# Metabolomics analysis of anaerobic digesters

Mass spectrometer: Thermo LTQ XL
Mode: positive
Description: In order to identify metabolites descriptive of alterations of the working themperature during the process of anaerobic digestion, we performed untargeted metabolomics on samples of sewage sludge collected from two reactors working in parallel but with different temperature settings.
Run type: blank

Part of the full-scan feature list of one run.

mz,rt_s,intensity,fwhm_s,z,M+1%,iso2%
601.188,616,8.1e3,12,-,-,-
60.044,617,3.5e5,8,-,-,-
199.180,618,1.1e4,16,-,-,-
158.985,618,1.0e4,40,-,-,-
308.103,618,9.2e3,19,-,-,-
79.990,618,8.5e3,5,-,-,-
451.649,618,7.3e3,12,-,-,-
182.031,618,7.2e3,5,-,-,-
194.718,619,1.0e4,73,-,-,-
602.191,619,6.8e3,5,-,-,-
286.123,620,4.8e4,8,-,-,-
88.075,621,1.6e5,4,-,-,-
140.001,621,1.2e5,12,-,-,-
98.975,621,8.6e3,12,-,-,-
419.276,622,1.5e4,55,-,-,-
306.264,622,1.4e4,29,-,-,-
64.016,622,1.1e4,12,-,-,-
458.347,622,8.8e3,5,-,-,-
202.969,622,8.8e3,11,-,-,-
525.864,622,7.1e3,6,-,-,-
165.109,622,2.9e5,18,-,-,-
287.121,622,1.7e4,12,-,-,-
324.060,622,1.5e4,12,-,-,-
167.110,622,1.4e4,7,-,-,-
594.204,622,1.4e4,29,-,-,-
254.157,622,1.1e4,11,-,-,-
451.212,622,9.5e3,7,-,-,-
100.112,622,6.7e3,5,-,-,-
75.099,622,5.6e3,10,-,-,-
164.080,623,2.0e4,30,-,-,-
164.140,623,1.8e4,12,-,-,-
286.183,623,1.7e4,29,-,-,-
96.922,623,1.6e4,10,-,-,-
327.070,624,1.1e4,42,-,-,-
324.077,626,2.0e4,15,-,-,-
60.063,626,1.5e4,24,-,-,-
83.060,626,8.1e3,17,-,-,-
458.636,627,2.8e4,74,1,36,-
269.104,627,9.8e3,13,-,-,-
286.106,628,5.8e4,32,-,-,-
268.096,628,4.8e4,5,-,-,-
146.093,628,1.8e4,12,-,-,-
450.219,628,1.1e4,4,-,-,-
326.067,629,7.7e4,14,-,-,-
324.061,629,1.6e4,9,-,-,-
112.895,629,1.2e4,25,-,-,-
286.085,629,1.2e4,16,-,-,-
378.321,629,6.9e3,8,-,-,-
140.001,630,1.1e5,7,-,-,-
239.106,630,3.0e4,19,-,-,-
286.129,630,2.4e4,17,-,-,-
288.121,630,1.3e4,19,-,-,-
311.095,630,7.6e3,13,-,-,-
114.091,631,1.4e4,52,-,-,-
166.116,631,6.3e3,12,-,-,-
130.159,631,3.5e5,9,-,-,-
286.101,631,3.5e4,51,-,-,-
286.138,631,1.1e4,7,-,-,-
286.090,631,1.1e4,13,-,-,-
164.128,631,8.9e3,9,-,-,-
386.073,631,8.0e3,29,-,-,-
406.072,631,6.5e3,12,-,-,-
326.067,632,5.9e4,10,-,-,-
241.049,633,8.6e3,27,-,-,-
158.153,633,7.3e3,5,-,-,-
165.109,634,2.6e5,13,-,-,-
60.044,635,3.3e5,5,-,-,-
222.005,635,2.0e4,52,-,-,-
186.995,635,1.3e4,13,-,-,-
466.622,635,7.6e3,9,-,-,-
281.188,635,7.6e3,12,-,-,-
286.122,636,5.3e4,19,-,-,-
120.966,637,1.4e5,100,-,-,-
140.001,637,1.2e5,24,-,-,-
193.144,637,9.8e3,28,-,-,-
193.142,637,8.9e3,38,-,-,-
286.107,638,9.3e4,25,-,-,-
308.102,638,1.8e4,4,-,-,-
262.981,638,1.8e4,27,-,-,-
346.051,638,1.6e4,36,-,-,-
269.100,638,1.6e4,22,-,-,-
382.028,638,1.5e4,36,-,-,-
463.303,638,1.3e4,17,-,-,-
324.078,638,1.3e4,7,-,-,-
104.107,638,9.5e3,4,-,-,-
324.062,639,1.4e4,7,-,-,-
124.095,639,9.5e3,17,-,-,-
384.024,639,7.8e3,21,-,-,-
141.113,639,7.8e3,12,-,-,-
104.992,639,2.2e5,21,-,-,-
330.077,639,1.9e4,23,-,-,-
286.091,639,1.6e4,29,-,-,-
286.089,639,1.3e4,4,-,-,-
237.944,639,8.0e3,15,-,-,-
164.122,639,7.6e3,5,-,-,-
370.295,639,6.7e3,7,-,-,-
406.203,639,6.6e3,5,-,-,-
366.054,640,9.7e3,24,-,-,-
146.094,641,1.8e4,6,-,-,-
202.969,641,1.0e4,22,-,-,-
120.966,643,1.3e5,15,-,-,-
309.099,643,9.8e4,54,1,15,-
122.964,643,9.7e3,13,-,-,-
172.152,643,6.2e3,9,-,-,-
180.978,646,6.1e4,51,-,-,-
450.649,646,3.2e4,22,-,-,-
290.106,646,1.2e4,36,-,-,-
158.985,646,9.3e3,29,-,-,-
74.096,647,1.9e5,48,-,-,-
268.082,647,9.7e3,18,-,-,-
118.086,648,3.6e4,11,-,-,-
105.042,648,2.7e4,37,-,-,-
554.215,648,7.5e3,5,-,-,-
310.092,648,6.5e4,38,-,-,-
165.013,648,1.5e4,20,-,-,-
593.703,648,1.1e4,11,-,-,-
204.015,648,8.6e3,11,-,-,-
306.264,648,8.3e3,7,-,-,-
324.050,648,8.3e3,5,-,-,-
479.277,648,7.7e3,14,-,-,-
193.142,649,1.2e4,9,-,-,-
451.212,649,1.1e4,14,-,-,-
286.183,649,8.5e3,6,-,-,-
77.004,649,7.9e3,12,-,-,-
165.109,650,2.7e5,6,1,6,-
240.999,650,2.1e4,9,-,-,-
286.134,650,1.6e4,12,-,-,-
98.975,650,7.6e3,6,-,-,-
164.106,651,8.1e4,6,-,-,-
104.107,651,1.0e4,7,-,-,-
80.948,651,7.4e3,12,-,-,-
218.974,652,1.2e4,24,-,-,-
302.305,652,1.0e4,9,-,-,-
325.073,653,1.0e5,49,-,-,-
158.912,653,3.2e4,4,-,-,-
81.988,653,2.8e4,14,-,-,-
287.121,653,2.0e4,11,-,-,-
595.197,653,1.9e4,14,-,-,-
451.150,653,1.5e4,50,-,-,-
444.019,653,1.3e4,10,-,-,-
142.938,653,1.2e4,11,-,-,-
193.144,653,1.1e4,10,-,-,-
527.193,653,1.0e4,12,-,-,-
237.969,653,6.2e3,5,-,-,-
593.201,654,1.1e5,30,-,-,-
268.097,654,6.0e4,20,1,31,-
118.086,654,6.0e4,12,-,-,-
242.087,654,4.4e4,176,-,-,-
459.136,654,2.5e4,6,-,-,-
450.220,654,1.3e4,22,-,-,-
386.073,654,1.2e4,20,-,-,-
308.103,654,1.1e4,7,-,-,-
174.886,654,1.1e4,13,-,-,-
130.058,654,9.9e3,5,-,-,-
100.112,654,9.3e3,8,-,-,-
525.864,654,7.5e3,5,-,-,-
263.178,655,1.1e4,29,-,-,-
124.095,655,9.3e3,15,-,-,-
267.172,655,7.1e3,9,-,-,-
286.100,656,3.3e4,33,-,-,-
286.128,656,2.8e4,23,-,-,-
164.106,656,1.0e5,4,1,17,-
199.180,656,9.8e3,47,-,-,-
123.091,657,2.0e5,36,-,-,-
269.105,657,1.4e4,35,-,-,-
254.157,657,1.1e4,17,-,-,-
324.060,658,2.0e4,32,-,-,-
114.091,658,1.2e4,8,-,-,-
256.964,659,8.2e3,17,-,-,-
241.049,659,6.7e3,12,-,-,-
324.079,660,1.3e4,12,-,-,-
281.189,660,9.7e3,14,-,-,-
141.113,660,9.6e3,28,-,-,-
96.921,660,9.2e3,16,-,-,-
83.060,660,8.8e3,15,-,-,-
81.044,660,6.9e3,7,-,-,-
130.159,661,3.4e5,4,-,-,-
594.204,661,1.8e4,38,-,-,-
286.183,661,1.7e4,23,-,-,-
268.082,661,1.2e4,16,-,-,-
288.117,662,4.9e4,48,-,-,-
289.113,662,3.1e4,29,-,-,-
286.094,662,2.0e4,28,-,-,-
164.096,662,1.5e4,5,-,-,-
459.637,662,7.9e3,6,-,-,-
610.175,663,2.1e4,14,-,-,-
105.042,663,1.4e4,17,-,-,-
164.122,664,1.3e4,8,-,-,-
286.144,664,1.1e4,4,-,-,-
286.141,664,9.9e3,11,-,-,-
184.045,664,6.4e3,7,-,-,-
164.123,664,1.1e4,15,-,-,-
327.071,664,8.8e3,17,-,-,-
286.085,665,1.1e4,6,-,-,-
286.156,666,7.5e3,6,-,-,-
554.211,666,6.0e3,8,-,-,-
286.128,667,3.1e4,18,-,-,-
77.071,667,1.1e4,29,-,-,-
164.125,667,1.0e4,7,-,-,-
146.094,668,2.3e4,4,-,-,-
